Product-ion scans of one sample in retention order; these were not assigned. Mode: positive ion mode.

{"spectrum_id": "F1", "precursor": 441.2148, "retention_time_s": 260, "mz_array": [266.1598, 265.1566, 248.1305, 178.0607, 177.0573, 149.0628, 146.0348, 145.0314, 117.0368], "intensity_array": [1, 8, 2, 12, 100, 4, 4, 34, 4]}

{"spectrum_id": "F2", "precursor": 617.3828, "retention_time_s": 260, "mz_array": [590.3054, 589.3018, 540.0072, 497.2508, 496.2445, 466.2330, 465.2267, 464.2185, 421.2353, 406.2136, 392.1961, 376.2232, 374.1799, 373.1764, 372.1707, 357.1450, 356.2378, 355.2353, 348.2088, 346.1944, 338.2095, 337.2242, 299.1407, 264.1433, 263.1411, 243.1537, 242.1514, 225.1254, 224.1410, 215.1620, 214.1575, 197.1301, 196.1473, 120.0848, 86.1005, 70.0686], "intensity_array": [2, 20, 3, 10, 18, 10, 30, 33, 6, 4, 4, 5, 8, 100, 3, 5, 3, 15, 4, 2, 3, 4, 4, 7, 39, 4, 21, 3, 5, 4, 24, 8, 4, 2, 5, 2]}

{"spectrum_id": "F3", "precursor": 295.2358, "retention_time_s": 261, "mz_array": [286.1650, 285.1612, 284.1482, 283.1467, 272.1518, 271.1404, 270.1339, 269.1299, 239.1569, 225.1409, 224.1300, 212.1310, 211.1250, 180.1055, 164.0743, 163.1123, 161.0976, 159.1177, 151.1131, 136.0790, 133.1000, 130.0616, 126.0944, 125.0879, 124.0793, 120.0846, 120.0477, 119.0883, 110.0630, 109.1046, 105.0730, 96.0849, 91.0577, 83.0899, 81.0770, 79.0588], "intensity_array": [16, 100, 11, 17, 9, 14, 9, 15, 11, 25, 12, 23, 34, 15, 26, 8, 10, 8, 16, 18, 11, 8, 22, 30, 51, 21, 73, 12, 43, 10, 13, 13, 14, 10, 11, 10]}

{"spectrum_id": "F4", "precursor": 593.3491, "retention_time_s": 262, "mz_array": [591.3181, 470.2603, 469.2562, 468.2497, 467.2409, 466.2344, 346.1796, 345.1769, 344.1734, 343.1667, 271.1454], "intensity_array": [13, 5, 18, 21, 5, 6, 2, 18, 88, 100, 1]}

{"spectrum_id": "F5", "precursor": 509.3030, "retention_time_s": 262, "mz_array": [386.2802, 385.2795, 385.1422, 384.2759, 383.2933, 348.1861, 344.1761, 343.2113, 331.1784, 330.1742, 325.2015, 303.1711, 302.1762, 298.2101, 297.2079, 260.1960, 259.1922, 255.1713, 253.1578, 241.1813, 240.2010, 229.1583, 223.1710, 195.1773, 187.1506, 183.1880, 180.1041, 177.1662, 162.1154, 144.1051, 130.0898, 128.0734, 126.0250, 121.1040, 120.0834, 85.0325], "intensity_array": [3, 29, 12, 100, 15, 10, 3, 4, 4, 17, 8, 5, 3, 5, 16, 5, 32, 5, 4, 6, 3, 3, 6, 9, 6, 4, 13, 11, 3, 16, 3, 3, 44, 5, 3, 29]}

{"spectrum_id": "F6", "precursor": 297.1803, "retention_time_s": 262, "mz_array": [286.1655, 285.1613, 285.1110, 284.1582, 283.1457, 281.0811, 272.1525, 271.1446, 270.1394, 269.1307, 265.1293, 237.1387, 226.1447, 225.1428, 224.1434, 213.1389, 212.1307, 211.1250, 210.1174, 199.9932, 197.1134, 180.1055, 166.0869, 164.0720, 136.0785, 132.0823, 126.0954, 125.0860, 124.0790, 110.0631, 107.0894, 106.0711, 96.0829, 94.0684, 83.0895, 81.0751], "intensity_array": [20, 100, 6, 8, 28, 6, 8, 18, 26, 15, 7, 5, 7, 30, 6, 9, 16, 40, 10, 7, 9, 10, 5, 33, 25, 6, 31, 16, 58, 26, 5, 6, 8, 5, 20, 7]}

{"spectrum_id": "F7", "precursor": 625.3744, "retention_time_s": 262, "mz_array": [623.3394, 623.0333, 622.0287, 594.3365, 593.3320, 592.3209, 591.3185, 590.3076, 540.0057, 501.2731, 500.2714, 499.2673, 498.2588, 497.2485, 484.2409, 469.2520, 468.2469, 467.2385, 466.2342, 465.2233, 464.2195, 406.2124, 375.1845, 374.1808, 373.1773, 360.1665, 359.1617, 345.1766, 344.1732, 343.1664, 303.1727, 301.1554, 300.1431, 299.1403, 180.1051, 140.1099], "intensity_array": [2, 4, 19, 3, 10, 14, 38, 4, 2, 2, 8, 30, 16, 3, 2, 6, 18, 32, 100, 9, 3, 1, 4, 23, 50, 1, 5, 1, 4, 4, 2, 2, 3, 16, 3, 2]}

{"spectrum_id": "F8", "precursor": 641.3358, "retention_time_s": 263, "mz_array": [639.3555, 639.3083, 625.2579, 516.2310, 494.2329, 482.2270, 477.2021, 473.2467, 472.2448, 471.2363, 470.2321, 443.2159, 423.1588, 412.2203, 407.1338, 406.1303, 385.1294, 378.1030, 359.1628, 349.1429, 348.1664, 347.1591, 346.1519, 345.1460, 344.1699, 343.1683, 331.1326, 329.1518, 267.1724, 263.1401, 181.0541, 180.1036, 177.0543, 167.0742, 137.0651, 120.0855], "intensity_array": [6, 9, 9, 6, 5, 5, 10, 22, 73, 13, 7, 4, 5, 4, 5, 25, 5, 4, 6, 6, 5, 27, 56, 100, 5, 6, 4, 7, 4, 6, 6, 5, 4, 8, 3, 7]}

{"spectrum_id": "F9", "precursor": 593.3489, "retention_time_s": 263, "mz_array": [591.3186, 470.2618, 469.2563, 468.2497, 467.2413, 466.2347, 346.1796, 345.1768, 344.1731, 343.1669], "intensity_array": [22, 4, 11, 14, 7, 7, 1, 14, 66, 100]}

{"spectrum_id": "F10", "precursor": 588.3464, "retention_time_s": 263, "mz_array": [469.2574, 468.2492, 467.2419, 466.2350, 344.1717, 343.1670], "intensity_array": [1, 4, 7, 7, 22, 100]}

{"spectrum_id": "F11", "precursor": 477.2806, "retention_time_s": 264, "mz_array": [475.2714, 419.2614, 406.2532, 405.2471, 369.1943, 355.1328, 337.2595, 321.1189, 319.2372, 315.1431, 227.1474, 215.1441, 188.1491, 187.1466, 183.0938, 180.1049, 175.1508, 175.1202, 173.1376, 167.0686, 161.1002, 157.1030, 156.0800, 145.1039, 137.0587, 135.1199, 133.1043, 126.0265, 123.0829, 120.0833, 116.0730, 110.0730, 107.0891, 95.0883, 95.0543, 91.0586], "intensity_array": [6, 4, 21, 100, 3, 3, 3, 3, 3, 3, 3, 6, 3, 6, 3, 11, 3, 3, 3, 3, 5, 3, 13, 4, 5, 4, 6, 4, 3, 12, 9, 10, 5, 3, 3, 3]}

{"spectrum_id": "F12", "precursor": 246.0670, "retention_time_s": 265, "mz_array": [231.0383, 230.0471, 229.0526, 228.0501, 213.0788, 212.0726, 204.0505, 201.0387, 200.0557, 196.0764, 195.0676, 194.0626, 184.0786, 183.0680, 182.0627, 177.0408, 176.0564, 173.0858, 173.0464, 172.0769, 170.0633, 168.0803, 167.0749, 166.0676, 160.0808, 159.0295, 156.0841, 154.0644, 145.0682, 143.0804, 139.0568, 129.0731, 115.0583], "intensity_array": [1, 4, 13, 100, 3, 9, 5, 1, 2, 1, 3, 7, 4, 2, 13, 1, 3, 2, 2, 3, 1, 1, 5, 5, 2, 2, 1, 2, 3, 1, 1, 2, 2]}

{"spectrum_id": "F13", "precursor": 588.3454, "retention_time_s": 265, "mz_array": [469.2564, 468.2489, 467.2410, 466.2343, 442.2707, 424.2607, 344.1712, 343.1667, 277.1933, 206.1201], "intensity_array": [1, 3, 6, 7, 2, 2, 21, 100, 2, 3]}

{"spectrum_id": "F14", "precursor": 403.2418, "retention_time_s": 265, "mz_array": [333.2162, 332.2144, 331.2104, 273.1693, 246.1136, 229.0571, 228.0491, 147.1212], "intensity_array": [2, 17, 100, 2, 2, 1, 2, 1]}

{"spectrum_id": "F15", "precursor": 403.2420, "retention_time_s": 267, "mz_array": [333.2176, 332.2151, 331.2109, 273.1690], "intensity_array": [2, 17, 100, 3]}

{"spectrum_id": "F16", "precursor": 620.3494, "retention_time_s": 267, "mz_array": [592.3215, 591.3187, 589.3034, 540.0077, 474.2859, 473.2839, 472.2820, 469.2539, 468.2498, 467.2407, 466.2344, 465.2269, 464.2208, 456.2661, 455.2683, 454.2715, 442.2710, 425.2468, 374.1812, 373.1769, 344.1736, 343.1687, 307.2031, 299.1411, 278.1962, 277.1933, 263.1398, 250.1471, 236.1308, 229.1573, 207.1233, 206.1199, 205.1341, 180.1040, 137.0634, 107.0521], "intensity_array": [10, 35, 6, 7, 4, 22, 68, 5, 26, 48, 92, 10, 10, 6, 31, 78, 7, 3, 4, 21, 6, 7, 7, 3, 16, 84, 4, 7, 4, 7, 13, 100, 3, 3, 3, 5]}

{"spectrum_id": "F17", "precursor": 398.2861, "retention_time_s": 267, "mz_array": [381.3147, 379.2962, 364.2882, 361.2843, 346.2735, 344.2596, 331.2093, 263.0856, 213.1270, 189.1123, 185.1328, 180.1055, 175.1358, 175.0775, 173.1351, 173.0982, 163.0803, 159.0909, 147.1185, 147.0827, 145.1030, 133.1056, 132.0778, 131.0734, 121.1057, 119.0881, 117.0945, 109.1038, 105.0728, 103.0791, 99.0839, 95.0898, 93.0730, 85.0676, 84.0857, 81.0726], "intensity_array": [4, 2, 2, 4, 3, 3, 30, 3, 2, 5, 2, 2, 3, 4, 2, 2, 2, 2, 2, 2, 3, 3, 10, 100, 2, 2, 4, 2, 3, 17, 2, 2, 3, 3, 2, 2]}

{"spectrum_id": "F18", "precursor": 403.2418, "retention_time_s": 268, "mz_array": [333.2165, 332.2145, 331.2112, 273.1697], "intensity_array": [2, 16, 100, 2]}

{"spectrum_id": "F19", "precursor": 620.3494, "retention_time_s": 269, "mz_array": [593.3339, 592.3217, 591.3198, 590.3071, 589.3034, 540.0064, 500.2729, 499.2684, 498.2622, 496.2472, 473.2856, 472.2831, 468.2488, 467.2407, 466.2352, 465.2271, 464.2192, 455.2667, 454.2712, 421.2387, 392.1950, 391.1885, 374.1814, 373.1778, 363.1918, 359.1634, 348.2104, 344.1763, 343.1671, 301.1560, 299.1413, 277.1931, 263.1425, 250.1099, 229.1565, 206.1206], "intensity_array": [3, 8, 37, 5, 17, 8, 3, 16, 6, 7, 4, 9, 23, 39, 100, 26, 27, 5, 13, 3, 4, 6, 13, 59, 9, 4, 3, 6, 6, 3, 11, 10, 4, 24, 4, 15]}

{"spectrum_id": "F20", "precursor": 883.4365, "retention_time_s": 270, "mz_array": [620.2585, 619.2564, 618.2538, 617.2500, 615.2353, 591.2619, 590.2584, 589.2551, 494.2019, 493.1971, 441.1949, 440.1906, 439.1873, 423.1632, 422.1608, 421.1766, 411.1931, 347.1616, 325.0978, 324.0958, 323.0930, 316.1385, 315.1357, 298.1096, 297.1226, 293.1509, 291.0669, 267.1727, 251.1492, 250.1456, 201.0569, 137.0627], "intensity_array": [1, 8, 40, 100, 1, 2, 7, 19, 3, 9, 2, 12, 44, 3, 13, 2, 2, 2, 2, 13, 64, 2, 11, 4, 1, 1, 3, 5, 1, 7, 2, 4]}

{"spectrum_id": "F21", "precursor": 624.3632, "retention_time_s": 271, "mz_array": [622.0288, 621.3339, 593.3340, 592.3196, 591.3171, 590.3056, 589.3015, 558.0170, 540.0071, 499.2686, 498.2584, 497.2499, 496.2448, 477.9869, 469.2536, 468.2485, 467.2383, 466.2334, 465.2249, 464.2192, 421.2388, 406.2138, 392.1982, 375.1823, 374.1810, 373.1780, 358.1549, 357.1444, 348.2089, 346.1934, 344.1746, 343.1687, 301.1560, 300.1427, 299.1412, 206.1178], "intensity_array": [94, 2, 8, 5, 20, 17, 31, 2, 9, 9, 6, 8, 10, 3, 4, 17, 21, 65, 55, 53, 9, 5, 5, 5, 26, 100, 2, 3, 7, 3, 5, 3, 4, 2, 8, 3]}

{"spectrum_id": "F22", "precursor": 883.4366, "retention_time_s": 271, "mz_array": [619.2557, 618.2535, 617.2501, 616.2371, 615.2350, 591.2625, 590.2577, 589.2560, 494.2011, 493.1980, 441.1942, 440.1905, 439.1873, 438.1742, 437.1725, 423.1645, 422.1606, 421.1792, 420.1462, 411.1936, 347.1620, 325.0987, 324.0964, 323.0931, 316.1382, 315.1360, 298.1091, 297.1189, 293.1523, 291.0674, 267.1722, 251.1492, 250.1462, 201.0574, 169.0992, 137.0626], "intensity_array": [8, 42, 100, 2, 6, 2, 7, 21, 3, 10, 3, 15, 57, 1, 5, 4, 16, 2, 2, 2, 2, 3, 17, 83, 3, 15, 5, 1, 2, 5, 6, 1, 10, 3, 2, 5]}

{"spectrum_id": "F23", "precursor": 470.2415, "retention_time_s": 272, "mz_array": [468.3036, 467.3058, 453.3006, 348.1532, 347.1557, 346.1495, 345.1466, 327.1375, 317.1512, 309.1994, 271.2078, 262.1266, 261.1247, 259.1110, 228.0477, 214.1469, 192.0672, 180.1037, 173.1351, 166.0575, 164.0741, 162.0949, 161.1353, 159.1195, 156.0796, 151.1133, 149.0996, 147.1199, 138.0585, 137.0632, 131.0520, 120.0839], "intensity_array": [3, 1, 1, 1, 2, 27, 100, 2, 1, 2, 1, 2, 10, 2, 1, 1, 1, 3, 1, 1, 2, 1, 1, 2, 1, 1, 1, 1, 1, 1, 2, 2]}

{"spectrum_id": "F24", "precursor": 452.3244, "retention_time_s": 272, "mz_array": [450.2955, 449.2701, 413.3043, 408.3192, 407.3068, 406.3076, 404.2912, 397.3098, 395.2950, 379.3034, 327.1359, 325.1112, 287.2021, 281.2289, 271.2052, 269.1878, 253.1954, 228.0506, 197.1355, 177.0569, 175.0405, 173.1351, 159.1193, 157.1050, 157.0839, 156.0791, 145.1042, 137.0632, 133.1039, 133.0298, 131.0871, 112.0900, 111.0784, 110.0747, 109.1040, 95.0633], "intensity_array": [28, 6, 6, 10, 26, 58, 8, 10, 8, 6, 15, 8, 12, 6, 11, 6, 14, 7, 6, 10, 8, 6, 8, 8, 7, 99, 8, 29, 7, 10, 7, 6, 11, 100, 6, 7]}

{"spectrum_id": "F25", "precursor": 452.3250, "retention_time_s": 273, "mz_array": [450.2965, 449.2699, 415.3252, 407.3090, 406.3077, 398.3138, 397.3086, 395.2991, 327.1399, 287.2028, 271.2075, 253.1969, 251.1822, 211.1514, 199.1519, 187.1505, 180.1040, 177.0596, 173.1346, 171.1209, 159.1194, 156.0796, 151.1129, 149.0991, 145.1042, 145.0305, 137.0626, 135.1196, 133.1037, 121.1051, 110.0741, 109.1053, 107.0894, 95.0894, 95.0628, 83.0658], "intensity_array": [34, 17, 13, 18, 64, 11, 21, 11, 16, 22, 13, 20, 9, 10, 12, 11, 13, 17, 10, 11, 16, 99, 10, 10, 18, 9, 39, 14, 14, 15, 100, 11, 10, 9, 11, 11]}

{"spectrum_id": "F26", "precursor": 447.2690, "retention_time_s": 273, "mz_array": [404.2925, 377.2421, 376.2397, 375.2371, 375.1802, 293.2143, 287.2023, 287.1612, 279.2334, 271.2079, 253.1944, 232.0660, 223.1362, 213.1678, 211.1485, 177.1297, 175.1508, 171.1199, 156.0789, 147.1201, 140.1103, 137.0623, 136.0645, 135.1193, 134.0300, 133.1062, 124.0788, 121.1047, 119.0890, 110.0748, 109.1034, 107.0523, 95.0893, 93.0737, 88.0260, 81.0748], "intensity_array": [2, 4, 24, 100, 3, 2, 5, 2, 3, 3, 8, 2, 3, 2, 4, 2, 3, 2, 4, 3, 11, 4, 4, 3, 5, 3, 14, 2, 2, 4, 3, 2, 4, 2, 2, 3]}

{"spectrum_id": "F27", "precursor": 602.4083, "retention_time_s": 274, "mz_array": [488.2434, 377.2290, 376.2250, 341.1727, 340.2608, 314.1802, 313.1776, 295.1678, 269.1514, 265.1479, 264.1446, 263.1413, 257.1666, 251.1423, 228.1805, 228.0895, 227.1782, 227.1050, 211.1460, 200.1866, 200.0942, 199.1833, 183.1516, 182.0847, 166.0893, 120.0839, 116.0739, 86.1007, 70.0699], "intensity_array": [2, 2, 8, 7, 2, 4, 27, 2, 2, 2, 16, 100, 2, 1, 5, 3, 35, 5, 3, 4, 6, 30, 2, 1, 2, 3, 4, 11, 7]}

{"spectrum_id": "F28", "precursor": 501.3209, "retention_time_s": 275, "mz_array": [499.3221, 498.3164, 462.2734, 452.3113, 434.3167, 386.2480, 363.1548, 345.1456, 275.1686, 274.1652, 273.1617, 247.1718, 246.1702, 245.1671, 230.1600, 229.1567, 218.1772, 217.1727, 211.1806, 188.1452, 159.1199, 157.1037, 147.1187, 135.1027, 134.0997, 133.1044, 132.0837, 121.1040, 120.0844, 117.0765, 116.0742, 107.0886, 105.0729, 99.1020, 98.1001, 86.1006], "intensity_array": [3, 5, 2, 1, 1, 2, 3, 6, 1, 13, 54, 2, 20, 100, 2, 10, 7, 52, 1, 1, 2, 1, 1, 2, 16, 1, 13, 1, 2, 1, 16, 1, 1, 2, 27, 8]}

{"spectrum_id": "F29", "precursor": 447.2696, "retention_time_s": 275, "mz_array": [445.2680, 415.3221, 395.2940, 389.2538, 377.2419, 376.2388, 375.2373, 371.1655, 351.1829, 302.1646, 271.2067, 253.1966, 242.0299, 239.1850, 231.0497, 229.1614, 199.1514, 185.1332, 171.1203, 161.0985, 159.1205, 156.0809, 147.1186, 145.1035, 140.1102, 137.0633, 136.0647, 134.0319, 133.1028, 124.0791, 121.1047, 110.0752, 109.1048, 107.0883, 99.0873, 95.0900], "intensity_array": [2, 2, 4, 2, 6, 17, 100, 2, 2, 2, 9, 8, 3, 2, 2, 2, 2, 2, 2, 2, 2, 4, 3, 5, 10, 2, 4, 2, 3, 8, 3, 4, 3, 4, 2, 5]}

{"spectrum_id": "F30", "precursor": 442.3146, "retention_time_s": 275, "mz_array": [423.2850, 387.2536, 375.2349, 325.1043, 323.0939, 301.0664, 291.0685, 274.0562, 271.2011, 269.1917, 267.1729, 260.0398, 256.0451, 251.1824, 250.1465, 242.0279, 229.0556, 228.0506, 206.1217, 187.1141, 183.1204, 179.0719, 177.0551, 165.0940, 159.1191, 146.0320, 145.0310, 140.1109, 137.0632, 133.1036, 131.0735, 125.0976, 124.0810, 109.1035, 107.0902, 103.0795], "intensity_array": [17, 8, 33, 23, 16, 32, 7, 7, 8, 11, 8, 32, 27, 10, 11, 22, 20, 100, 9, 10, 8, 7, 29, 7, 10, 9, 16, 12, 47, 9, 52, 8, 15, 9, 9, 17]}

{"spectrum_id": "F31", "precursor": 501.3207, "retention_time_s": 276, "mz_array": [499.3195, 498.3167, 484.3566, 480.3122, 462.2723, 386.2436, 274.1637, 273.1619, 246.1707, 245.1672, 239.1788, 229.1571, 218.1753, 217.1722, 213.1695, 201.1287, 199.1494, 188.1485, 180.1079, 171.1180, 157.1023, 156.0801, 147.1202, 135.1031, 134.0997, 133.1048, 132.0838, 126.0263, 120.0843, 116.0741, 110.0743, 107.0895, 105.0739, 100.1170, 98.1002, 86.1007], "intensity_array": [3, 4, 2, 2, 2, 2, 10, 53, 20, 100, 2, 9, 10, 54, 2, 2, 2, 2, 2, 2, 2, 4, 3, 2, 17, 2, 14, 2, 3, 18, 3, 2, 3, 2, 31, 10]}

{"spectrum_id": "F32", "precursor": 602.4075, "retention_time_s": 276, "mz_array": [488.2416, 486.2654, 376.2235, 369.1375, 342.1741, 341.1734, 340.2634, 323.1632, 315.1382, 314.1815, 313.1782, 303.1713, 295.1677, 269.1523, 267.1690, 264.1449, 263.1412, 259.1100, 257.1688, 255.1498, 251.1429, 228.1808, 228.0901, 227.1779, 227.1053, 200.1870, 200.0945, 199.1832, 182.0836, 180.1039, 148.0078, 137.0634, 120.0846, 116.0738, 86.1004, 70.0696], "intensity_array": [6, 6, 6, 3, 3, 22, 3, 5, 2, 12, 78, 6, 5, 3, 3, 14, 100, 3, 3, 3, 3, 6, 9, 25, 12, 3, 13, 25, 4, 15, 3, 3, 8, 11, 11, 4]}

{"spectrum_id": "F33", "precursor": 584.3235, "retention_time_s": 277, "mz_array": [582.3469, 581.3489, 567.2863, 522.2825, 521.2780, 471.2315, 470.2309, 453.2253, 452.2202, 439.1931, 438.2415, 426.2423, 425.2274, 424.2245, 323.1619, 315.1360, 305.1505, 296.1692, 295.1674, 279.1725, 277.1561, 263.1404, 261.1241, 260.1108, 259.1106, 251.1764, 204.1044, 192.0692, 184.1003, 182.0844, 147.0475, 137.0631, 121.0862, 120.0840, 116.0735, 70.0699], "intensity_array": [9, 10, 9, 7, 8, 15, 49, 16, 49, 7, 18, 14, 19, 56, 37, 9, 10, 17, 77, 16, 19, 14, 14, 10, 66, 9, 7, 8, 8, 47, 11, 10, 7, 100, 12, 29]}

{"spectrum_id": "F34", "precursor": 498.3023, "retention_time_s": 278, "mz_array": [465.2891, 464.2840, 463.2732, 462.2697, 339.2719, 338.2595, 337.2548, 321.2609, 319.2462, 245.1655, 229.1611, 227.1830, 227.1457, 225.1662, 217.1685, 215.1815, 213.1667, 211.1496, 209.1351, 208.0666, 201.1673, 199.1524, 175.1515, 163.1143, 161.1357, 159.1198, 156.0808, 149.1362, 147.1213, 135.1207, 133.1033, 131.0877, 126.0248, 121.1048, 119.0903, 107.0893], "intensity_array": [21, 100, 26, 65, 57, 17, 57, 28, 24, 24, 15, 16, 24, 24, 15, 28, 17, 12, 13, 50, 27, 18, 15, 12, 27, 30, 21, 14, 26, 19, 21, 15, 76, 14, 13, 14]}

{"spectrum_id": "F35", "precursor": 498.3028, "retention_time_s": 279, "mz_array": [496.2958, 464.2818, 463.2719, 462.2697, 339.2699, 337.2535, 319.2436, 245.1664, 229.1622, 227.1803, 227.1481, 225.1662, 217.1705, 215.1831, 213.1662, 211.1407, 209.1353, 208.0668, 201.1662, 199.1493, 185.1353, 180.1054, 161.1353, 159.1191, 157.1047, 156.0804, 147.1196, 145.1048, 135.1215, 133.1032, 126.0252, 121.1050, 110.0740, 109.1030, 107.0894, 86.1018], "intensity_array": [19, 69, 25, 78, 31, 57, 26, 22, 17, 21, 31, 17, 22, 19, 28, 16, 15, 50, 25, 22, 21, 24, 20, 21, 16, 69, 20, 17, 22, 17, 100, 15, 37, 18, 19, 16]}

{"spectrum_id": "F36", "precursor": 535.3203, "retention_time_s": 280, "mz_array": [484.2579, 463.2861, 462.2680, 451.3190, 412.2995, 411.2957, 410.2920, 409.3080, 374.1998, 356.1895, 351.2166, 337.2557, 333.2075, 250.1913, 249.1873, 231.1771, 221.1920, 213.1651, 203.1805, 162.1163, 162.0600, 161.1355, 151.1144, 148.0067, 147.1202, 145.1060, 144.1048, 137.0993, 137.0634, 135.1194, 133.1037, 126.0252, 121.1040, 119.0893, 109.1044, 85.0316], "intensity_array": [4, 16, 21, 6, 5, 18, 100, 18, 8, 5, 6, 12, 4, 5, 43, 10, 4, 10, 4, 4, 4, 4, 4, 8, 9, 3, 13, 7, 3, 10, 7, 39, 11, 4, 5, 8]}

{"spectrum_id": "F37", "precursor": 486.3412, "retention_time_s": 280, "mz_array": [483.3316, 419.2635, 372.2630, 371.2603, 361.1682, 360.1660, 359.1614, 354.2534, 353.2501, 339.1219, 335.2410, 332.1703, 331.1671, 321.1154, 299.1390, 289.0861, 271.1465, 259.1697, 215.0727, 180.1046, 175.1151, 166.0898, 163.1149, 161.1367, 159.1189, 156.0808, 152.0729, 147.1179, 145.1062, 137.0639, 135.1199, 133.1020, 131.0747, 121.1037, 110.0738, 107.0889], "intensity_array": [4, 9, 14, 77, 7, 21, 100, 8, 26, 5, 7, 9, 35, 12, 9, 5, 8, 5, 8, 13, 4, 12, 4, 4, 4, 6, 9, 6, 5, 19, 4, 4, 13, 5, 7, 5]}

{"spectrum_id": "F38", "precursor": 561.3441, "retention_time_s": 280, "mz_array": [561.3433, 559.3133, 516.1916, 446.2707, 445.2257, 334.1855, 333.1824, 323.0918, 315.1689, 306.1907, 305.1878, 303.1730, 287.1783, 285.1604, 275.1800, 263.1402, 259.1118, 230.1576, 229.1578, 207.0695, 193.1082, 192.1046, 180.1066, 178.0618, 177.0581, 175.0426, 165.0935, 162.0951, 159.0950, 145.0297, 137.0625, 132.0829, 120.0831, 116.0740, 95.0885, 86.0999], "intensity_array": [2, 1, 1, 3, 1, 3, 17, 1, 1, 7, 35, 2, 1, 1, 1, 2, 1, 2, 6, 2, 13, 100, 1, 2, 7, 1, 1, 1, 2, 2, 2, 4, 3, 8, 1, 5]}

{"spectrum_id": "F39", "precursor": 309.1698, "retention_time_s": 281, "mz_array": [293.2132, 186.0957, 183.1172, 177.1347, 177.0536, 175.1175, 173.1388, 163.1155, 151.1164, 149.1349, 147.0467, 145.0882, 144.0836, 143.0771, 137.1001, 135.1202, 135.0846, 133.1046, 132.1059, 131.0887, 123.0878, 119.0874, 117.0729, 110.0747, 109.1049, 107.0882, 107.0526, 95.0911, 95.0534, 93.0729, 91.0588, 86.0992, 81.0719], "intensity_array": [2, 2, 2, 2, 1, 1, 2, 2, 1, 4, 3, 12, 100, 2, 1, 5, 2, 5, 2, 3, 2, 2, 2, 2, 4, 3, 11, 2, 2, 2, 3, 5, 2]}

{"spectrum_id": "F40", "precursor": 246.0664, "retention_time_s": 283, "mz_array": [229.0554, 228.0508, 216.0461, 215.0417, 205.0481, 204.0501, 203.0420, 202.0346, 201.0352, 200.0573, 195.0704, 194.0631, 187.0227, 185.0840, 184.0795, 183.0709, 176.0580, 175.0467, 175.0249, 174.0395, 173.0859, 171.0701, 170.0613, 169.0555, 167.0740, 166.0685, 160.0786, 159.0698, 159.0302, 158.0640, 156.0839, 143.0767, 140.0534, 130.0688, 130.0322, 115.0569], "intensity_array": [3, 47, 7, 5, 4, 42, 44, 100, 4, 17, 13, 12, 5, 5, 10, 10, 5, 14, 4, 19, 8, 12, 17, 49, 6, 6, 23, 9, 21, 62, 3, 9, 4, 11, 15, 10]}

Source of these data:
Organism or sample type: Mus musculus
Mass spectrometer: impact
Preparation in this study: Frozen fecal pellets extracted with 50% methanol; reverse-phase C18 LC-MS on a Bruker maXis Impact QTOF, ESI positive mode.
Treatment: uninfected control
Time: day 35 post-infection
Material: feces
Infection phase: post
Latitude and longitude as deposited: 32.84 N, 117.26 W
Health: healthy
Extract: 50% methanol
Method: LC-MS C18 positive ESI, maXis Impact
Accession: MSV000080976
